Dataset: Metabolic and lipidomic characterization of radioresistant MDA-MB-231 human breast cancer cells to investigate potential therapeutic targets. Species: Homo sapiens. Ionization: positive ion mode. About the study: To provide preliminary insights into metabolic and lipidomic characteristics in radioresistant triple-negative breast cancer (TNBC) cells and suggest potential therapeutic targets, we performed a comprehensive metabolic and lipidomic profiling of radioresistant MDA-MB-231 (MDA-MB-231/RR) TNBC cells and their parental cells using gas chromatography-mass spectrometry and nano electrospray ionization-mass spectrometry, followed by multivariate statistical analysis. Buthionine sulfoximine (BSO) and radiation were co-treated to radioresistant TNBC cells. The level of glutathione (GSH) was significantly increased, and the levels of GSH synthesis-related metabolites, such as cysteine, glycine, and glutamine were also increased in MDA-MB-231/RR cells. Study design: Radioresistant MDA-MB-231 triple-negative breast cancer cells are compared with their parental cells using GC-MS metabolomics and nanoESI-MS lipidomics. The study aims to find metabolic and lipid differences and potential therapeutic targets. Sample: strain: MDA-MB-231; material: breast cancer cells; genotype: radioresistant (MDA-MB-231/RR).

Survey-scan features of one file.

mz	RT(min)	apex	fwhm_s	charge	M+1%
768.3	0.36	2.5e4	3	-	-
826.5	0.36	2.4e4	9	-	-
687.7	0.36	2.2e4	4	-	-
839.4	0.36	2.2e4	3	-	-
750.4	0.36	2.0e4	4	-	-
607.4	0.36	2.6e4	5	-	-
614.9	0.36	2.4e4	4	-	-
813.6	0.36	2.0e4	8	-	-
704.6	0.36	3.1e4	7	-	-
762.6	0.36	3.0e4	5	-	-
774.8	0.36	2.6e4	1	-	-
814.4	0.36	2.2e4	1	-	-
687.3	0.37	3.3e4	2	-	-
777.2	0.37	2.6e4	8	-	-
809.7	0.37	2.2e4	1	-	-
585.1	0.37	3.1e4	8	-	-
766.5	0.37	2.6e4	10	-	-
835.5	0.37	2.4e4	10	-	-
825.7	0.37	2.4e4	7	1	81
642.9	0.37	2.3e4	6	-	-
574.8	0.37	2.2e4	2	-	-
1019.1	0.37	2.1e4	1	-	-
807.2	0.37	2.0e4	1	-	-
592.8	0.37	3.9e4	6	-	-
733.6	0.37	3.5e4	11	-	-
576.2	0.37	3.5e4	9	-	-
746.5	0.37	3.2e4	4	-	-
703.5	0.37	2.9e4	15	-	-
580.1	0.37	2.7e4	17	-	-
831.9	0.37	2.6e4	10	-	-
897.3	0.37	2.2e4	3	1	50
825.1	0.37	2.2e4	9	-	-
1042.3	0.37	2.2e4	5	1	66
676.3	0.37	2.1e4	4	1	69
537.3	0.37	2.3e4	3	-	-
580.1	0.37	2.4e4	3	-	-
624.1	0.37	2.4e4	10	-	-
811.5	0.37	2.1e4	3	-	-
617.0	0.37	2.1e4	1	-	-
632.7	0.37	2.1e4	3	-	-
1028.9	0.37	2.1e4	1	-	-
581.3	0.38	2.1e4	3	-	-
644.6	0.38	2.0e4	3	-	-
734.5	0.38	3.2e4	6	-	-
895.7	0.38	2.5e4	2	-	-
783.8	0.38	2.2e4	4	-	-
718.2	0.38	2.2e4	6	-	-
616.0	0.38	2.2e4	10	-	-
1015.2	0.38	2.0e4	3	-	-
762.4	0.38	3.6e4	4	1	45
592.4	0.38	3.1e4	4	-	-
805.6	0.38	3.1e4	1	-	-
790.2	0.38	2.9e4	5	-	-
670.8	0.38	2.4e4	5	-	-
792.4	0.38	2.4e4	5	-	-
797.1	0.38	2.4e4	30	-	-
985.8	0.38	2.1e4	4	-	-
537.0	0.38	2.1e4	6	-	-
758.3	0.38	3.7e4	3	-	-
721.4	0.38	2.9e4	6	1	39
626.3	0.38	2.6e4	5	-	-
822.6	0.38	2.5e4	4	-	-
623.5	0.38	2.2e4	2	-	-
811.5	0.38	2.1e4	3	-	-
613.0	0.39	3.3e4	11	-	-
480.6	0.39	2.3e4	4	-	-
484.9	0.39	2.2e4	12	-	-
1036.7	0.39	3.1e4	4	-	-
831.3	0.39	2.4e4	5	-	-
734.9	0.39	2.4e4	2	-	-
580.4	0.39	2.3e4	9	-	-
797.1	0.39	2.2e4	2	-	-
639.3	0.39	2.1e4	11	-	-
843.3	0.39	2.0e4	2	-	-
565.0	0.39	2.2e4	5	-	-
630.7	0.39	2.1e4	5	-	-
575.6	0.39	2.1e4	6	-	-
1029.2	0.39	2.0e4	1	-	-
578.3	0.39	4.0e4	3	-	-
564.5	0.39	3.0e4	2	-	-
706.5	0.39	2.7e4	10	1	70
627.0	0.39	2.3e4	1	-	-
522.5	0.39	2.3e4	3	-	-
746.7	0.39	3.0e4	1	-	-
832.9	0.39	2.9e4	5	-	-
747.5	0.39	2.6e4	9	-	-
1168.2	0.39	2.4e4	3	1	103
1054.8	0.39	2.3e4	3	-	-
822.2	0.39	2.1e4	9	-	-
522.1	0.40	2.8e4	3	-	-
806.4	0.40	2.5e4	6	-	-
591.1	0.40	2.4e4	2	-	-
1041.8	0.40	2.2e4	3	-	-
778.2	0.40	2.1e4	4	-	-
809.4	0.40	2.0e4	6	-	-
732.2	0.40	3.4e4	1	-	-
1169.2	0.40	2.8e4	6	-	-
639.6	0.40	2.0e4	7	-	-
610.0	0.40	3.5e4	3	-	-
896.0	0.40	3.0e4	6	-	-
768.5	0.40	2.9e4	3	-	-
625.7	0.40	2.6e4	7	-	-
794.4	0.40	2.3e4	7	-	-
596.8	0.40	2.1e4	3	-	-
827.2	0.40	2.1e4	5	-	-
791.8	0.40	2.0e4	3	-	-
1055.9	0.40	4.1e4	1	-	-
718.5	0.40	2.7e4	9	-	-
834.2	0.40	2.7e4	16	-	-
730.5	0.40	2.0e4	9	-	-
805.3	0.40	3.9e4	2	-	-
576.8	0.40	3.9e4	4	-	-
762.8	0.40	2.9e4	2	-	-
1040.0	0.40	2.6e4	4	-	-
834.1	0.40	2.5e4	9	-	-
704.8	0.40	2.4e4	3	-	-
812.0	0.40	2.1e4	26	-	-
1014.3	0.41	3.6e4	3	-	-
1035.1	0.41	3.2e4	4	-	-
1035.7	0.41	2.7e4	2	-	-
822.9	0.41	2.5e4	13	-	-
985.1	0.41	2.5e4	1	-	-
774.8	0.41	3.4e4	16	-	-
746.6	0.41	3.3e4	4	-	-
734.4	0.41	2.9e4	6	-	-
612.6	0.41	2.8e4	11	-	-
565.0	0.41	2.7e4	7	-	-
792.3	0.41	2.3e4	9	-	-
784.5	0.41	3.6e4	4	-	-
986.4	0.41	2.9e4	6	-	-
815.5	0.41	2.8e4	4	-	-
685.1	0.41	2.8e4	8	-	-
640.8	0.41	2.5e4	9	-	-
843.8	0.41	2.1e4	1	-	-
687.3	0.41	2.1e4	4	-	-
733.5	0.41	3.5e4	10	-	-
624.8	0.41	3.1e4	16	-	-
895.1	0.41	2.7e4	4	-	-
782.8	0.41	2.6e4	2	-	-
599.0	0.41	2.5e4	1	-	-
747.1	0.41	2.4e4	5	-	-
826.1	0.41	2.4e4	9	-	-
685.3	0.41	2.1e4	3	-	-
824.4	0.41	2.1e4	1	-	-
758.8	0.41	4.1e4	5	-	-
609.5	0.41	3.8e4	6	-	-
606.7	0.41	2.9e4	10	-	-
782.5	0.41	2.9e4	7	-	-
822.2	0.41	2.4e4	2	-	-
686.1	0.41	2.3e4	5	-	-
628.0	0.41	2.0e4	4	-	-
808.2	0.41	2.0e4	1	-	-
805.1	0.42	3.9e4	13	-	-
789.9	0.42	3.3e4	8	1	65
721.4	0.42	3.1e4	5	1	49
810.6	0.42	2.9e4	7	-	-
642.0	0.42	2.7e4	10	1	61
580.8	0.42	2.2e4	10	-	-
831.3	0.42	2.2e4	6	-	-
792.7	0.42	2.2e4	2	-	-
944.3	0.42	2.0e4	2	-	-
848.4	0.42	2.0e4	3	-	-
595.3	0.42	4.3e4	4	-	-
1168.4	0.42	2.4e4	6	-	-
799.7	0.42	3.4e4	6	-	-
615.0	0.42	3.1e4	7	-	-
1008.6	0.42	2.9e4	2	-	-
590.9	0.42	2.6e4	3	-	-
623.0	0.42	2.5e4	19	-	-
768.4	0.42	2.4e4	2	1	78
805.6	0.42	2.3e4	1	-	-
531.7	0.42	2.2e4	1	-	-
796.8	0.42	2.1e4	4	-	-
744.5	0.42	2.0e4	5	-	-
832.9	0.42	3.2e4	8	-	-
585.4	0.42	3.0e4	2	-	-
806.6	0.42	2.3e4	5	-	-
824.0	0.42	2.2e4	9	-	-
834.6	0.42	2.2e4	5	-	-
585.1	0.42	3.0e4	6	-	-
624.8	0.42	2.9e4	1	-	-
586.3	0.42	2.7e4	2	-	-
812.6	0.42	2.3e4	8	-	-
828.7	0.42	2.1e4	1	1	76
734.8	0.43	3.5e4	1	-	-
835.2	0.43	2.6e4	7	-	-
895.5	0.43	2.4e4	3	-	-
746.5	0.43	3.6e4	6	-	-
598.7	0.43	2.6e4	10	-	-
686.6	0.43	2.0e4	6	-	-
944.9	0.43	2.0e4	5	-	-
783.6	0.43	2.7e4	5	-	-
532.1	0.43	4.3e4	10	-	-
784.9	0.43	3.2e4	1	-	-
615.0	0.43	2.7e4	8	-	-
821.3	0.43	2.6e4	3	-	-
822.0	0.43	2.4e4	3	-	-
794.6	0.43	2.3e4	7	-	-
718.3	0.43	2.2e4	2	-	-
772.6	0.43	2.2e4	6	-	-
